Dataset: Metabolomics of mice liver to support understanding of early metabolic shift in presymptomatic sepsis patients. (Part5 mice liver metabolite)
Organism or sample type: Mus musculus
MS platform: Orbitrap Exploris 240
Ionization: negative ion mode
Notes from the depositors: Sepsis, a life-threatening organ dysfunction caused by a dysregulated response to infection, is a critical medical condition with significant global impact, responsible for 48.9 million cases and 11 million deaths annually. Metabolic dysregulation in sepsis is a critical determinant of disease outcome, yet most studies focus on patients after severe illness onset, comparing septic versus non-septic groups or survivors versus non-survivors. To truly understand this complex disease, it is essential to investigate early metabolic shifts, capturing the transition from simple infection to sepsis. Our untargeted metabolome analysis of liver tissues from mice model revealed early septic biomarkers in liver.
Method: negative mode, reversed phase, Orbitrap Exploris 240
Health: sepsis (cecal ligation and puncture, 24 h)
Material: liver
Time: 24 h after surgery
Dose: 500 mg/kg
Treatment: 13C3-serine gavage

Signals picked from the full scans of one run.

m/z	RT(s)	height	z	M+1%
374.078	369	3.7e5	1	16
235.109	371	1.8e6	1	13
190.054	371	1.4e6	1	7
380.031	371	3.6e5	1	14
265.119	372	1.4e6	1	14
261.128	375	6.6e5	1	11
293.114	375	1.2e6	1	15
89.024	375	3.5e5	-	-
279.099	377	3.6e5	-	-
432.106	377	3.3e5	-	-
89.024	378	3.5e5	-	-
229.156	379	9.6e6	1	12
374.078	379	1.9e6	1	17
364.049	379	1.2e6	1	17
459.319	379	8.3e5	1	23
558.236	379	5.5e5	1	28
548.207	379	4.5e5	1	30
354.021	379	4.0e5	-	-
135.902	381	6.4e5	-	-
263.140	383	6.0e5	1	13
136.910	383	3.6e5	-	-
391.116	385	4.9e5	-	-
304.130	385	3.9e5	1	17
89.024	386	3.4e5	-	-
178.051	387	1.4e6	1	12
293.151	387	1.2e6	1	15
330.204	387	1.1e6	1	18
232.119	387	5.4e5	-	-
444.197	388	3.8e5	1	21
243.171	389	1.4e6	1	12
261.128	390	2.9e6	1	11
760.401	390	6.8e5	2	86
406.050	390	6.5e5	1	17
582.276	390	4.7e5	1	31
525.276	391	3.5e5	-	-
626.389	391	3.5e5	1	31
263.140	391	6.0e6	1	15
408.063	391	9.1e5	1	18
398.034	391	5.2e5	1	17
527.288	391	5.0e5	-	-
295.112	392	4.3e5	1	20
343.199	393	3.5e5	-	-
302.151	395	4.5e5	1	20
327.135	395	6.0e5	1	17
243.171	396	7.2e6	1	12
388.094	396	1.4e6	1	16
487.350	396	1.1e6	1	30
378.065	396	7.7e5	1	14
300.193	396	5.1e5	1	13
102.949	396	3.6e5	-	-
634.332	396	3.4e5	2	71
493.315	397	4.6e5	1	26
316.188	399	3.5e5	-	-
243.171	401	1.0e7	1	13
112.986	401	4.2e6	-	-
487.351	401	1.9e6	1	28
388.094	401	1.9e6	1	14
378.065	401	9.3e5	1	16
586.268	401	4.3e5	-	-
357.164	401	3.5e5	-	-
358.198	401	3.4e5	-	-
330.204	402	1.9e6	1	18
358.181	402	7.0e5	-	-
295.112	402	6.9e5	1	16
261.124	402	4.8e5	1	14
574.383	402	4.5e5	1	35
444.197	403	7.1e5	1	20
89.024	403	3.5e5	-	-
273.146	403	4.4e5	-	-
718.363	405	4.5e5	2	68
259.130	405	4.2e5	1	10
243.135	405	9.6e5	1	13
277.156	406	4.5e6	1	16
422.078	406	7.2e5	1	20
555.319	406	4.3e5	-	-
412.049	406	3.5e5	1	19
513.255	408	6.2e5	1	23
435.239	408	3.4e5	1	21
547.206	408	3.4e5	1	21
328.224	409	1.2e6	1	17
442.217	409	5.6e5	1	19
316.167	409	4.2e5	1	16
314.209	410	3.7e5	1	17
277.156	411	5.1e6	1	15
186.114	411	8.1e5	1	10
422.078	411	8.0e5	1	22
555.319	411	7.1e5	1	36
412.050	411	4.1e5	1	19
357.214	414	2.1e6	1	16
471.208	414	4.1e5	1	19
289.141	414	3.6e5	1	10
314.209	414	3.4e5	-	-
454.267	415	5.8e5	1	24
102.949	415	3.5e5	-	-
311.140	415	1.2e6	1	17
316.167	416	7.6e5	1	20
340.224	417	7.0e5	1	19
397.246	417	5.6e5	1	20
358.198	417	4.3e5	1	16
68.996	417	1.6e6	-	-
89.024	418	3.6e5	-	-
344.219	419	3.9e5	1	18
348.193	419	4.2e5	1	21
342.240	420	1.1e6	1	17
171.066	420	6.2e5	1	7
173.082	421	6.8e5	-	-
100.934	421	7.6e5	-	-
670.361	423	3.9e5	1	36
374.212	425	1.4e6	1	17
488.205	425	6.3e5	1	23
609.235	426	6.8e5	1	29
645.212	426	4.7e5	1	30
723.228	426	3.8e5	1	36
656.295	427	9.0e5	1	35
578.279	427	6.9e5	1	32
605.298	427	5.3e5	1	27
588.308	427	4.9e5	1	27
542.303	427	4.6e5	1	27
601.285	427	3.5e5	1	30
372.214	430	3.5e5	1	19
356.255	431	3.1e6	1	19
470.249	431	1.4e6	1	21
392.232	431	4.4e5	1	15
419.251	431	3.6e5	1	17
713.519	431	3.5e5	-	-
89.024	431	3.4e5	-	-
239.093	431	4.9e5	1	10
298.943	434	2.7e6	-	-
68.996	434	1.5e6	-	-
138.020	435	9.2e5	1	7
309.963	436	3.7e5	1	11
187.098	437	3.9e6	1	9
223.028	437	6.9e5	-	-
171.103	439	9.7e5	1	9
503.252	439	4.5e5	1	29
344.219	443	1.3e6	1	16
412.207	443	1.0e6	1	16
298.214	443	7.6e5	1	15
361.209	443	7.3e5	1	15
253.192	443	5.3e5	1	14
334.191	443	5.2e5	1	16
465.182	443	4.7e5	1	24
223.028	444	5.9e5	-	-
287.198	444	3.8e5	1	11
531.286	445	3.6e5	1	26
309.101	446	4.7e5	1	12
201.113	450	4.4e5	-	-
228.160	453	3.6e5	-	-
309.101	457	3.7e5	1	15
299.198	461	4.5e5	1	12
215.129	461	4.8e5	1	12
242.176	463	2.9e6	1	14
297.047	464	8.7e5	-	-
413.975	464	7.9e5	1	30
112.986	465	3.6e6	-	-
68.996	465	1.6e6	-	-
396.960	469	3.4e5	-	-
383.982	470	3.7e6	1	24
373.953	470	1.3e6	1	22
112.986	474	3.3e6	-	-
102.949	476	3.8e5	-	-
293.176	478	6.8e5	1	19
207.139	480	8.8e5	1	14
100.934	482	9.8e6	-	-
145.931	482	5.5e6	1	2
235.926	482	5.0e6	1	4
221.947	482	3.9e6	1	4
129.936	482	2.7e6	1	2
135.902	482	2.7e6	1	3
144.923	482	2.2e6	-	-
177.957	482	1.7e6	-	-
211.918	482	1.5e6	-	-
352.853	482	1.3e6	-	-
101.934	482	1.1e6	-	-
173.926	482	1.0e6	-	-
529.803	482	8.9e5	-	-
101.941	482	8.4e5	-	-
167.928	482	8.1e5	-	-
85.947	482	7.7e5	-	-
115.921	482	7.3e5	-	-
98.939	482	4.8e5	-	-
213.915	482	4.5e5	-	-
116.929	482	4.3e5	-	-
338.874	482	3.8e5	-	-
252.916	482	3.7e5	-	-
99.926	482	3.6e5	-	-
420.841	482	3.4e5	-	-
289.934	482	3.4e5	-	-
326.903	492	3.8e5	-	-
394.890	493	4.4e5	-	-
458.001	497	2.1e6	1	32
447.972	497	6.5e5	1	36
472.834	497	4.7e5	-	-
125.873	499	1.2e6	-	-
343.260	504	3.6e5	-	-
206.973	508	9.7e5	-	-
180.973	508	4.2e5	-	-
239.067	508	3.7e5	-	-
265.148	510	3.9e6	1	14
127.870	510	8.2e5	-	-
